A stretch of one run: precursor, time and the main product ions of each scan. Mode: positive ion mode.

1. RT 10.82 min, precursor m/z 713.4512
80.9477/5.27 158.9603/3.63 216.9233/4.32 226.9535/7.50 653.5117/10.67
654.5161/5.68 675.4956/38.13 676.4960/20.84 677.5117/4.28 713.4469/100.00

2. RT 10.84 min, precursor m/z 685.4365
216.9216/0.80 685.4360/100.00

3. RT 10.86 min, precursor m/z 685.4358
685.4357/100.00

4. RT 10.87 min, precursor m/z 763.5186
101.0705/100.00 102.0721/4.65 218.9209/4.81 701.5099/10.78 702.5119/11.40
703.5171/3.61 760.5731/11.65 761.4635/3.51

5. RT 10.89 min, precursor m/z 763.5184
101.0710/100.00 102.0743/10.46 102.0921/3.32 216.9221/11.94 226.9487/5.37
420.2598/3.18 701.5147/11.38 702.5096/9.33 703.5123/4.17 760.5674/4.56

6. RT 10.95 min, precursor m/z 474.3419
90.9749/5.56 158.9643/4.75 208.0438/16.72 209.0526/6.99 471.3315/7.80
472.3393/5.20 474.3418/100.00

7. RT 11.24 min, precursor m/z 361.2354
90.9769/8.66 158.9644/7.06 361.2351/100.00

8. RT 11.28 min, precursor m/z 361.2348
90.9763/12.14 361.2355/100.00

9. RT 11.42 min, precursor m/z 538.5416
281.2970/16.60 282.2795/100.00 283.2825/18.25 299.3052/19.37

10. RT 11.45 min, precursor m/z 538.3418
90.9773/4.46 281.2960/17.91 282.2788/100.00 283.2819/22.28 284.2856/6.74
299.3064/25.39 300.3093/7.10 538.3422/55.46

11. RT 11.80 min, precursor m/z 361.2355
90.9766/6.06 361.2352/100.00

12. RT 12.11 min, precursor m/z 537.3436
64.9782/2.99 107.9682/3.66 158.9651/3.50 184.8858/6.64 200.9526/7.78
216.9198/3.58 218.9200/3.03 252.8757/5.39 281.2986/3.30 282.2810/14.70
537.3405/100.00

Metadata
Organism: Homo sapiens
Mass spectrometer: maXis
Preparation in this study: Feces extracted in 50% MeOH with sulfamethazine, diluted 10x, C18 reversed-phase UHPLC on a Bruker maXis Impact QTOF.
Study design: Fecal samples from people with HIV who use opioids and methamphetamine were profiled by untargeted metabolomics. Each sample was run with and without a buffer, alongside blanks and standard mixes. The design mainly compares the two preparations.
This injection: clinical group: HIV infection with opioid and methamphetamine addiction; material: feces; treatment: with buffer; method: C18 RP-UHPLC, Bruker maXis Impact; extract: 50% methanol
Study: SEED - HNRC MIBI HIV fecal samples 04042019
